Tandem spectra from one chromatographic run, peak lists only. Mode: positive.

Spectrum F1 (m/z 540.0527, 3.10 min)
- 30-100%: 86.0477 / 120.0189 / 132.0344 / 169.0490 / 197.0313 / 215.0348 / 223.0328 / 251.0161 / 295.0471 / 296.0576 / 381.0305 / 409.0126 / 473.0485 / 474.0543

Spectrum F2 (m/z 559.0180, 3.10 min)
- 30-100%: 360.0145 / 559.0154
- 5-30%: 86.0502 / 116.0068 / 120.0216 / 125.9886 / 147.0002 / 171.0645 / 229.0445 / 263.0141 / 367.0050 / 405.0203 / 415.9743 / 502.5022

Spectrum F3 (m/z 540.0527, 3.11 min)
- 30-100%: 86.0476 / 120.0178 / 169.0487 / 197.0306 / 215.0351 / 223.0328 / 229.0470 / 247.0426 / 278.9969 / 279.0357 / 296.0553 / 473.0501 / 474.0532 / 492.0883

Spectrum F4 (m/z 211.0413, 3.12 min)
- 30-100%: 211.0412
- 5-30%: 86.0510 / 107.9866 / 136.0429 / 164.0254 / 182.0270
- 0-5%: 80.0053 / 84.9119 / 108.9896 / 114.0320 / 138.0590 / 167.0438 / 183.0538 / 184.0582

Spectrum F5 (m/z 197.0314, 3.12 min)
- 30-100%: 197.0329
- 5-30%: 84.0319 / 98.0049 / 100.0208 / 124.0665 / 135.0509 / 147.0213 / 152.0228 / 153.9982 / 154.9935 / 169.0481
- 0-5%: 179.9929

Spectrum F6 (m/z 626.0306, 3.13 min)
- 30-100%: 177.9729 / 183.0584 / 205.9553 / 211.0423 / 273.0051 / 300.9844 / 326.0519 / 397.9923
- 5-30%: 116.0094 / 229.0451 / 327.0541 / 360.0193 / 398.9934 / 511.0258

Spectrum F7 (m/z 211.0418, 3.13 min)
- 30-100%: 211.0423
- 5-30%: 86.0479 / 98.0064 / 164.0270 / 166.0461 / 183.0571
- 0-5%: 80.0044 / 99.0017 / 114.0312 / 138.0633 / 152.9917 / 153.9896 / 194.0110 / 197.0248

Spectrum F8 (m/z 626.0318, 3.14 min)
- 30-100%: 177.9725 / 183.0589 / 205.9551 / 211.0419 / 273.0032 / 300.9854 / 326.0516 / 397.9936
- 5-30%: 116.0092 / 229.0423 / 274.0060 / 327.0547 / 398.9987 / 511.0224

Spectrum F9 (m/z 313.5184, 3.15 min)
- 30-100%: 116.0094 / 177.9723 / 205.9567 / 273.0027 / 300.9897
- 5-30%: 86.0514 / 159.9722 / 178.9749 / 187.9536 / 204.9735 / 206.9595 / 211.0455 / 301.9837
- 0-5%: 117.0192

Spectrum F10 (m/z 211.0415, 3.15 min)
- 30-100%: 211.0401
- 5-30%: 86.0474 / 98.0024 / 138.0543 / 183.0585
- 0-5%: 81.0218 / 83.9980 / 110.0240 / 114.0279 / 153.9974 / 174.9902 / 181.9679 / 198.9958 / 200.9832

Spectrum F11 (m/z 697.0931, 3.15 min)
- 30-100%: 473.0497 / 474.0534
- 5-30%: 98.0437 / 120.0164 / 197.0691 / 217.0242 / 245.0084 / 279.0367 / 376.0420 / 697.1007
- 0-5%: 86.0484 / 167.0330 / 322.0614 / 342.0185

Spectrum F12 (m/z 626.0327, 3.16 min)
- 30-100%: 177.9721 / 183.0586 / 205.9555 / 211.0416 / 273.0040 / 300.9847 / 326.0530 / 397.9935
- 5-30%: 116.0097 / 187.9516 / 229.0437 / 327.0551 / 398.9942 / 511.0233

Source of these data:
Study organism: Homo sapiens
MS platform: maXis
Sample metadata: medium: tryptic soy broth; extract: SPE, 100% methanol elution; material: culture supernatant; method: C18 reverse phase, positive ESI, maXis Impact HD; strain: Staphylococcus epidermidis NIH05001; setting: aerobic
Dataset: HMP cultures full set
Repository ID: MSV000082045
